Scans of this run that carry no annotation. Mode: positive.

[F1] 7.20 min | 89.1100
72.081; 1000 | 77.999; 132 | 82.997; 112 | 87.004; 55

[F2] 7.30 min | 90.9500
50.059; 43 | 72.081; 59 | 77.999; 138 | 78.999; 1000 | 79.996; 61 | 82.996; 106 | 83.997; 586 | 88.004; 805

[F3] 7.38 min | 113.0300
52.946; 376 | 57.021; 570 | 66.026; 412 | 74.974; 380 | 77.999; 575 | 82.997; 871 | 85.040; 869 | 90.998; 796 | 95.049; 917 | 100.004; 1000

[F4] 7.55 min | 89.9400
68.993; 186 | 69.928; 79 | 72.081; 78 | 74.978; 67 | 77.999; 1000 | 78.999; 196 | 82.996; 848 | 83.997; 173 | 87.004; 494 | 88.004; 207

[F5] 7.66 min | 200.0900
108.044; 1000 | 184.076; 112

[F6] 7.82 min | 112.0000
54.925; 210 | 71.926; 214 | 77.999; 962 | 82.996; 407 | 87.004; 292 | 87.919; 226 | 89.049; 260 | 90.995; 217 | 97.932; 289 | 100.003; 1000

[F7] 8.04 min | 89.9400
68.993; 232 | 77.071; 73 | 77.999; 1000 | 78.999; 175 | 82.996; 942 | 83.997; 117 | 85.898; 49 | 87.004; 398 | 88.004; 83

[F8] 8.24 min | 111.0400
62.016; 226 | 76.980; 211 | 81.976; 227 | 82.996; 322 | 83.049; 1000 | 83.057; 242 | 88.973; 231 | 90.110; 231 | 105.935; 245 | 106.846; 227

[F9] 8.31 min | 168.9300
120.024; 360 | 123.948; 241 | 124.039; 73 | 124.112; 219 | 140.953; 53 | 141.066; 1000 | 149.907; 54 | 150.914; 216 | 150.960; 52 | 152.034; 135

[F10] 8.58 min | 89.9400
68.993; 215 | 77.999; 1000 | 78.999; 86 | 82.996; 795 | 87.004; 437 | 88.004; 134

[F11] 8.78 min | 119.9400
50.066; 671 | 55.980; 624 | 59.952; 600 | 65.883; 638 | 77.987; 747 | 82.106; 682 | 94.943; 693 | 101.023; 683 | 105.934; 1000 | 107.002; 769

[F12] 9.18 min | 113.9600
55.933; 493 | 58.047; 347 | 64.982; 455 | 73.060; 423 | 85.924; 414 | 86.060; 946 | 92.065; 436 | 97.029; 1000

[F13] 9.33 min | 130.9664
112.956; 1000 | 120.024; 173 | 130.966; 406

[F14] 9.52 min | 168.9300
120.024; 1000 | 123.948; 338 | 124.112; 303 | 125.974; 502 | 127.039; 311 | 136.063; 797 | 141.066; 852 | 142.008; 325 | 150.914; 514 | 151.076; 339

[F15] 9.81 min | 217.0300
111.044; 67 | 127.050; 112 | 154.010; 116 | 155.070; 1000 | 173.081; 460 | 198.976; 60 | 199.097; 433

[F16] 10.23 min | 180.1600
112.980; 384 | 113.964; 129 | 114.959; 119 | 120.024; 247 | 135.055; 540 | 138.948; 223 | 138.959; 1000 | 139.943; 747 | 156.958; 341 | 156.974; 135

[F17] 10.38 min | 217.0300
111.044; 54 | 126.042; 41 | 127.050; 101 | 154.010; 96 | 155.070; 1000 | 173.081; 449 | 198.976; 55 | 199.097; 423

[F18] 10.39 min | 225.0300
98.096; 260 | 105.033; 228 | 120.024; 107 | 140.107; 136 | 147.044; 239 | 196.133; 93 | 198.980; 96 | 206.985; 1000 | 208.133; 108 | 208.976; 87

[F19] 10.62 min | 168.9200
120.024; 312 | 123.080; 80 | 123.948; 88 | 125.974; 1000 | 136.063; 499 | 139.953; 96 | 141.066; 90 | 142.008; 98 | 150.915; 121 | 151.075; 69

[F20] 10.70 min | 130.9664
112.956; 1000 | 120.024; 158 | 130.966; 448

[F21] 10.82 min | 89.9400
60.015; 70 | 63.898; 52 | 68.993; 199 | 72.044; 105 | 74.971; 55 | 77.999; 1000 | 82.996; 940 | 87.004; 435

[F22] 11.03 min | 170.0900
111.985; 106 | 119.951; 94 | 120.024; 1000 | 124.112; 130 | 137.067; 130 | 142.123; 718 | 151.896; 100 | 152.071; 145 | 152.107; 442 | 153.066; 99

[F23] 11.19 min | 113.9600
72.937; 521 | 86.060; 791 | 87.055; 1000 | 96.081; 435 | 100.965; 385

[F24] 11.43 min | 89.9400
68.993; 54 | 72.081; 1000 | 77.999; 268 | 82.996; 194 | 87.004; 108

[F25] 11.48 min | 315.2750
120.024; 277 | 217.001; 170 | 217.050; 84 | 227.176; 1000 | 233.127; 47 | 241.004; 776 | 252.828; 434 | 270.839; 271 | 282.951; 74

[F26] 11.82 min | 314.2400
215.069; 91 | 240.980; 160 | 242.995; 110 | 267.990; 92 | 268.975; 171 | 269.150; 255 | 270.990; 204 | 286.001; 128 | 295.985; 250 | 296.969; 1000

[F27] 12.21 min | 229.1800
100.112; 41 | 120.024; 176 | 209.165; 268 | 211.172; 1000

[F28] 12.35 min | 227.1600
100.112; 115 | 209.165; 1000

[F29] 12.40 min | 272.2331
96.080; 83 | 100.076; 109 | 209.162; 52 | 228.123; 284 | 229.096; 99 | 237.123; 60 | 255.134; 555 | 255.170; 1000 | 256.118; 133 | 256.174; 186

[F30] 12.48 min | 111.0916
51.386; 1000 | 52.261; 788 | 65.791; 750 | 71.861; 718 | 72.300; 749 | 79.453; 890 | 80.960; 764 | 87.312; 788 | 88.303; 729 | 104.615; 772

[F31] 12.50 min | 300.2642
120.024; 106 | 128.143; 271 | 225.160; 1000 | 227.175; 661 | 240.171; 107 | 255.134; 684 | 255.170; 124 | 258.181; 200 | 282.181; 385 | 283.166; 139

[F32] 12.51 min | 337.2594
120.024; 132 | 177.102; 98 | 210.149; 262 | 238.965; 73 | 290.914; 66 | 291.859; 89 | 293.923; 55 | 294.930; 1000 | 309.872; 50 | 320.911; 82

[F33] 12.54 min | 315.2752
120.024; 98 | 227.175; 452 | 252.829; 43 | 270.153; 143 | 297.139; 1000

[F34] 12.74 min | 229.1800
58.064; 48 | 100.112; 48 | 120.024; 97 | 209.165; 278 | 211.172; 1000

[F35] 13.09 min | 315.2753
117.995; 85 | 120.024; 130 | 227.176; 1000 | 238.747; 52 | 249.854; 62 | 263.738; 52 | 269.186; 371 | 281.186; 293 | 297.139; 152 | 298.210; 93

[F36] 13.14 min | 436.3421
209.165; 92 | 210.149; 56 | 210.168; 67 | 226.192; 210 | 227.195; 143 | 336.228; 267 | 337.232; 468 | 391.284; 1000 | 417.321; 55 | 418.326; 229

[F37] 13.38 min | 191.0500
116.987; 170 | 119.003; 61 | 129.959; 360 | 144.982; 347 | 145.990; 1000 | 175.049; 122 | 175.964; 58

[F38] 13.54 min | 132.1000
60.046; 51 | 88.076; 1000 | 97.937; 59 | 112.000; 63 | 114.091; 131 | 117.048; 51 | 117.995; 90 | 120.023; 221

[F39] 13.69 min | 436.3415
120.024; 122 | 209.165; 229 | 210.149; 148 | 226.192; 447 | 227.195; 293 | 336.228; 662 | 337.232; 972 | 391.285; 1000 | 417.323; 202 | 418.326; 516

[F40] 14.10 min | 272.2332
100.076; 65 | 128.143; 75 | 228.123; 116 | 229.096; 124 | 229.981; 101 | 230.989; 66 | 255.134; 162 | 255.170; 1000 | 256.118; 75 | 256.174; 997

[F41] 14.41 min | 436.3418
117.995; 68 | 209.165; 119 | 210.149; 79 | 226.191; 347 | 227.195; 185 | 336.228; 442 | 337.232; 844 | 391.284; 1000 | 417.322; 99 | 418.325; 261

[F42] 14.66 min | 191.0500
116.987; 129 | 119.003; 52 | 129.959; 331 | 144.982; 257 | 145.990; 1000 | 146.998; 45 | 164.000; 41 | 175.049; 173 | 175.964; 43

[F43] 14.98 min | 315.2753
86.934; 51 | 117.995; 93 | 120.024; 167 | 136.006; 85 | 227.175; 186 | 233.127; 63 | 242.739; 49 | 276.900; 52 | 296.888; 73 | 298.176; 1000

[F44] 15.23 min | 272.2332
120.024; 74 | 136.006; 110 | 228.123; 213 | 229.096; 238 | 229.981; 202 | 254.931; 95 | 255.134; 263 | 255.170; 358 | 256.118; 186 | 256.174; 1000

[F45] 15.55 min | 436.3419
209.165; 111 | 210.149; 133 | 226.191; 376 | 227.195; 245 | 324.914; 102 | 336.228; 556 | 337.232; 831 | 391.284; 1000 | 417.323; 149 | 418.326; 366

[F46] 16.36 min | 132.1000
52.946; 69 | 59.090; 54 | 76.105; 60 | 83.046; 56 | 88.076; 1000 | 113.084; 48 | 114.091; 124 | 117.994; 132 | 120.024; 95 | 122.087; 63

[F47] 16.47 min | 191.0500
98.977; 53 | 116.987; 180 | 119.003; 83 | 129.959; 467 | 144.982; 451 | 145.990; 1000 | 146.998; 65 | 162.992; 51 | 175.049; 133 | 175.964; 88

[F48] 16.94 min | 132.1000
62.991; 42 | 88.021; 47 | 88.076; 1000 | 114.091; 124 | 116.840; 48 | 117.995; 88 | 120.024; 103

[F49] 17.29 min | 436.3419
209.165; 149 | 210.150; 94 | 226.191; 269 | 227.195; 225 | 322.917; 117 | 324.914; 174 | 336.228; 432 | 337.232; 928 | 391.284; 1000 | 418.326; 456

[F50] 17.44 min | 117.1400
53.905; 45 | 67.929; 42 | 71.086; 43 | 76.879; 44 | 92.120; 42 | 99.100; 64 | 100.112; 1000 | 110.040; 53

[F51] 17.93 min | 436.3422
209.165; 101 | 210.149; 97 | 210.168; 144 | 226.192; 309 | 227.195; 262 | 336.228; 493 | 337.232; 1000 | 391.202; 105 | 391.285; 807 | 418.326; 394

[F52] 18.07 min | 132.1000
50.060; 44 | 54.082; 49 | 55.916; 41 | 70.002; 49 | 79.986; 47 | 85.876; 47 | 88.076; 1000 | 114.091; 176 | 115.134; 53 | 120.024; 122

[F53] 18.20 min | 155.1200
85.084; 60 | 112.076; 1000 | 120.024; 47 | 136.006; 52 | 137.108; 69 | 138.074; 410

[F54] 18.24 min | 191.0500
98.976; 49 | 116.987; 181 | 119.003; 90 | 129.959; 406 | 144.982; 375 | 145.990; 1000 | 146.998; 69 | 162.956; 46 | 175.049; 109 | 175.964; 69

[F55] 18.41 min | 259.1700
100.112; 182 | 117.139; 44 | 209.165; 1000 | 210.149; 138 | 227.175; 527 | 242.139; 63 | 242.175; 50

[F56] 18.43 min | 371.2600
227.175; 42 | 244.202; 111 | 336.228; 69 | 337.212; 234 | 353.255; 60 | 354.239; 1000

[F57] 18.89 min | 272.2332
128.144; 53 | 229.945; 77 | 230.976; 60 | 244.992; 104 | 254.976; 57 | 255.170; 1000 | 255.960; 156

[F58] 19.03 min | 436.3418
120.023; 52 | 209.165; 89 | 210.149; 53 | 226.192; 178 | 227.195; 79 | 336.228; 311 | 337.231; 455 | 391.285; 1000 | 417.321; 63 | 418.326; 174

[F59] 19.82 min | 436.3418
209.165; 124 | 226.191; 185 | 227.195; 182 | 324.912; 91 | 336.228; 369 | 337.232; 605 | 391.201; 81 | 391.284; 1000 | 417.321; 88 | 418.327; 216

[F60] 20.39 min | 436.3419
209.164; 111 | 210.149; 100 | 226.192; 402 | 227.195; 245 | 322.916; 135 | 324.913; 207 | 336.228; 485 | 337.231; 806 | 391.284; 1000 | 418.326; 293

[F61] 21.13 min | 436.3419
120.023; 83 | 209.164; 114 | 226.192; 134 | 227.195; 172 | 322.917; 127 | 324.912; 90 | 336.228; 424 | 337.232; 1000 | 391.284; 881 | 418.325; 341

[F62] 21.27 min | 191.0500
116.987; 150 | 119.003; 66 | 129.959; 345 | 144.982; 318 | 145.990; 1000 | 175.049; 101 | 175.964; 61

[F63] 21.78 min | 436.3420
209.165; 136 | 210.168; 123 | 226.192; 324 | 227.195; 237 | 322.917; 140 | 324.913; 160 | 336.228; 372 | 337.232; 862 | 391.285; 1000 | 418.326; 446

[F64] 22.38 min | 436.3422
209.165; 187 | 226.192; 281 | 227.195; 205 | 322.915; 183 | 324.914; 160 | 336.228; 587 | 337.232; 895 | 391.285; 1000 | 417.321; 147 | 418.326; 510

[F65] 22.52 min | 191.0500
116.987; 243 | 119.003; 127 | 129.959; 640 | 144.982; 578 | 145.990; 1000 | 146.998; 101 | 162.956; 66 | 162.993; 64 | 175.049; 166 | 175.964; 114

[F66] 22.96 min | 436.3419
209.164; 154 | 210.148; 76 | 210.169; 60 | 226.192; 270 | 227.195; 141 | 336.228; 451 | 337.232; 649 | 391.284; 1000 | 417.322; 113 | 418.326; 299

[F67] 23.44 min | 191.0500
98.976; 49 | 116.987; 181 | 119.003; 82 | 129.959; 452 | 144.982; 471 | 145.990; 1000 | 146.998; 57 | 164.001; 42 | 175.049; 102 | 175.964; 77

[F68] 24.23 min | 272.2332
114.091; 95 | 136.005; 46 | 229.096; 340 | 241.155; 1000 | 255.133; 77 | 255.170; 553 | 256.118; 98 | 256.154; 122 | 256.174; 228

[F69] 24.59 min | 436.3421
209.164; 126 | 210.167; 136 | 226.192; 379 | 227.195; 297 | 322.917; 73 | 324.914; 88 | 336.228; 449 | 337.231; 948 | 391.285; 1000 | 418.326; 509

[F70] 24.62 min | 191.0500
116.987; 193 | 119.003; 97 | 129.959; 387 | 144.982; 441 | 145.990; 1000 | 146.998; 55 | 162.993; 44 | 164.001; 49 | 175.049; 104 | 175.964; 71

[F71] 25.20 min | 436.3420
209.165; 179 | 210.149; 134 | 226.191; 379 | 227.195; 278 | 324.912; 103 | 336.228; 722 | 337.232; 980 | 391.284; 1000 | 417.322; 159 | 418.326; 413

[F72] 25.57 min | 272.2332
136.006; 59 | 228.123; 114 | 229.096; 488 | 241.154; 189 | 254.931; 129 | 255.134; 275 | 255.170; 1000 | 256.118; 165 | 256.154; 87 | 256.174; 639

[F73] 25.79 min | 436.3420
209.164; 197 | 210.149; 158 | 210.167; 95 | 226.191; 475 | 227.195; 281 | 336.228; 708 | 337.232; 1000 | 391.284; 626 | 417.323; 145 | 418.326; 372

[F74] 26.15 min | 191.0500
98.976; 45 | 116.987; 180 | 119.003; 87 | 129.959; 389 | 144.982; 403 | 145.990; 1000 | 146.998; 67 | 162.956; 46 | 175.049; 72 | 175.964; 72

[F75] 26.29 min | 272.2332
128.142; 54 | 228.123; 174 | 229.096; 443 | 241.155; 300 | 254.931; 108 | 255.134; 339 | 255.170; 1000 | 256.118; 263 | 256.154; 118 | 256.174; 714

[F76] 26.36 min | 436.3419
209.165; 300 | 210.149; 167 | 211.152; 99 | 226.192; 585 | 227.195; 350 | 336.228; 919 | 337.232; 989 | 391.284; 1000 | 417.322; 208 | 418.326; 501

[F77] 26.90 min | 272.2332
100.076; 94 | 228.123; 88 | 229.096; 315 | 241.155; 164 | 254.932; 98 | 255.134; 259 | 255.170; 1000 | 256.118; 163 | 256.155; 120 | 256.174; 737

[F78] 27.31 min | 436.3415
209.165; 155 | 210.149; 130 | 211.152; 104 | 226.191; 364 | 227.195; 266 | 336.228; 605 | 337.232; 1000 | 391.285; 174 | 417.322; 112 | 418.326; 436

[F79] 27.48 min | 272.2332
100.075; 73 | 136.006; 83 | 228.123; 144 | 229.096; 535 | 241.154; 148 | 255.134; 302 | 255.170; 1000 | 256.118; 226 | 256.154; 202 | 256.174; 750

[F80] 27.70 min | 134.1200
72.081; 334 | 116.107; 1000 | 120.024; 146

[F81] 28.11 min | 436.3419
209.165; 216 | 210.149; 179 | 210.168; 111 | 226.192; 512 | 227.195; 348 | 336.228; 822 | 337.232; 1000 | 391.284; 135 | 417.322; 225 | 418.326; 424

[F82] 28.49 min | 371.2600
244.202; 105 | 336.228; 69 | 337.212; 247 | 353.255; 58 | 354.239; 1000

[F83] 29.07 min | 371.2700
244.202; 101 | 336.228; 68 | 337.212; 260 | 353.255; 56 | 354.239; 1000

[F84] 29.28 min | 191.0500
116.987; 134 | 119.003; 85 | 129.959; 400 | 144.982; 375 | 145.990; 1000 | 146.998; 52 | 175.049; 160 | 175.964; 80

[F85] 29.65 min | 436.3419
209.165; 215 | 210.149; 202 | 210.168; 112 | 211.152; 67 | 226.191; 484 | 227.195; 285 | 336.228; 810 | 337.232; 1000 | 417.322; 213 | 418.326; 402

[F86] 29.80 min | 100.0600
52.974; 70 | 72.068; 1000 | 72.081; 189 | 83.086; 97

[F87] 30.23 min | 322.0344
304.024; 1000 | 305.027; 211 | 322.035; 206

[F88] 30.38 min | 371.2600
244.202; 112 | 336.228; 72 | 337.212; 269 | 353.255; 59 | 354.238; 1000

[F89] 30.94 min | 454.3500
209.165; 354 | 210.149; 70 | 226.191; 110 | 336.228; 226 | 417.322; 51 | 435.333; 1000 | 436.336; 350 | 454.347; 504

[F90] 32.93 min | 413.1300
368.077; 191 | 377.113; 131 | 395.064; 61 | 395.124; 1000 | 395.337; 70

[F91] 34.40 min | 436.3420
209.165; 215 | 210.149; 162 | 210.168; 53 | 226.191; 483 | 227.195; 137 | 336.228; 1000 | 337.232; 463 | 417.322; 324 | 418.326; 221 | 436.336; 132

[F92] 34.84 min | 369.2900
209.165; 611 | 210.149; 55 | 225.160; 134 | 227.175; 274 | 253.155; 883 | 337.212; 364 | 350.066; 214 | 351.069; 963 | 351.275; 744 | 369.286; 1000

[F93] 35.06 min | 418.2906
117.995; 58 | 238.107; 62 | 241.155; 90 | 277.174; 62 | 351.324; 49 | 373.226; 50 | 401.076; 1000 | 401.192; 208 | 402.064; 271 | 402.151; 71

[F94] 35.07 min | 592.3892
309.191; 47 | 459.280; 59 | 503.307; 76 | 547.333; 1000 | 548.336; 176

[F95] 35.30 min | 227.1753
210.149; 178 | 210.168; 1000

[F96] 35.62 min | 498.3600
244.202; 103 | 255.170; 129 | 337.212; 197 | 354.239; 183 | 371.302; 177 | 453.344; 68 | 470.370; 150 | 480.354; 274 | 481.338; 1000 | 498.365; 160

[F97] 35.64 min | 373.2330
338.216; 159 | 356.226; 1000

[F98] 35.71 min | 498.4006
244.202; 91 | 255.171; 92 | 337.212; 133 | 354.239; 166 | 371.302; 134 | 453.344; 58 | 470.371; 127 | 480.355; 257 | 481.339; 1000

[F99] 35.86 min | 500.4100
337.214; 166 | 338.217; 353 | 355.243; 137 | 383.239; 308 | 427.265; 98 | 444.291; 133 | 455.296; 132 | 464.297; 116 | 482.308; 1000 | 483.346; 139

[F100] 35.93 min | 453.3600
209.165; 120 | 226.192; 63 | 336.228; 128 | 435.333; 1000

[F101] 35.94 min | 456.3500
209.165; 151 | 210.168; 189 | 211.172; 79 | 227.195; 52 | 337.232; 85 | 338.234; 147 | 419.329; 58 | 437.339; 1000 | 438.342; 76 | 456.352; 828

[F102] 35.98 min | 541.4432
201.103; 127 | 448.303; 143 | 450.318; 309 | 453.345; 1000 | 455.320; 263 | 466.313; 278 | 485.334; 231 | 486.339; 642 | 523.242; 312 | 523.334; 946

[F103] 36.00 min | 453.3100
209.165; 140 | 210.149; 44 | 226.192; 80 | 336.229; 163 | 417.323; 40 | 435.334; 1000 | 436.337; 79

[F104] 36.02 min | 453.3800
209.166; 113 | 226.193; 50 | 336.230; 113 | 435.336; 1000

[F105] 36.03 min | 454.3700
209.167; 201 | 210.151; 57 | 226.193; 93 | 336.231; 182 | 417.326; 41 | 435.336; 1000 | 436.340; 256

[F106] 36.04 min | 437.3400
209.165; 218 | 210.168; 242 | 226.191; 367 | 227.195; 358 | 336.228; 265 | 337.232; 1000 | 338.234; 711 | 418.326; 495 | 419.329; 361 | 437.340; 177

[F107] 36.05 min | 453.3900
209.165; 111 | 226.192; 54 | 336.228; 121 | 435.333; 1000

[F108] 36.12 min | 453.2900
209.165; 147 | 210.149; 51 | 226.192; 101 | 336.229; 189 | 417.323; 45 | 435.334; 1000 | 436.337; 217

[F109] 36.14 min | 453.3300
209.166; 129 | 210.150; 51 | 226.193; 75 | 336.230; 157 | 435.336; 1000 | 436.340; 56

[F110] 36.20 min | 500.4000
336.214; 62 | 338.216; 200 | 356.225; 76 | 383.237; 103 | 446.285; 95 | 455.349; 62 | 456.326; 112 | 464.294; 182 | 482.306; 1000 | 483.289; 102

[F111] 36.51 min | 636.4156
309.191; 50 | 353.217; 45 | 503.307; 57 | 547.333; 76 | 591.359; 1000 | 592.363; 226

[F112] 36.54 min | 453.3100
209.165; 117 | 226.192; 57 | 336.229; 126 | 435.334; 1000

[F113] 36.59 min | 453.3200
209.165; 131 | 210.149; 41 | 226.192; 72 | 336.229; 154 | 435.334; 1000

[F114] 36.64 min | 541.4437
201.102; 391 | 244.202; 92 | 298.176; 66 | 337.212; 142 | 354.238; 187 | 414.308; 146 | 453.344; 114 | 523.113; 197 | 523.360; 257 | 524.344; 1000

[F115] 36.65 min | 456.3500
209.165; 139 | 210.168; 176 | 211.171; 70 | 227.195; 55 | 337.232; 88 | 338.234; 139 | 419.329; 62 | 435.333; 44 | 437.339; 1000 | 456.352; 622

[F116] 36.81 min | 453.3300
209.165; 126 | 226.192; 62 | 336.229; 136 | 435.333; 1000

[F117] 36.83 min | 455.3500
209.165; 206 | 210.168; 199 | 226.191; 72 | 227.195; 72 | 336.228; 73 | 337.232; 209 | 418.326; 71 | 436.336; 748 | 437.340; 61 | 455.350; 1000

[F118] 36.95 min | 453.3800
209.165; 115 | 226.192; 57 | 336.228; 127 | 435.333; 1000

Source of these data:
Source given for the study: environmental samples
Instrument: LTQ Orbitrap Velos Pro
Sample: material: stream water; microcosm type: abiotic; setting: Laurel stream; health: hydraulic fracturing impacted; treatment: DBNPA biocide; time: day 7
Data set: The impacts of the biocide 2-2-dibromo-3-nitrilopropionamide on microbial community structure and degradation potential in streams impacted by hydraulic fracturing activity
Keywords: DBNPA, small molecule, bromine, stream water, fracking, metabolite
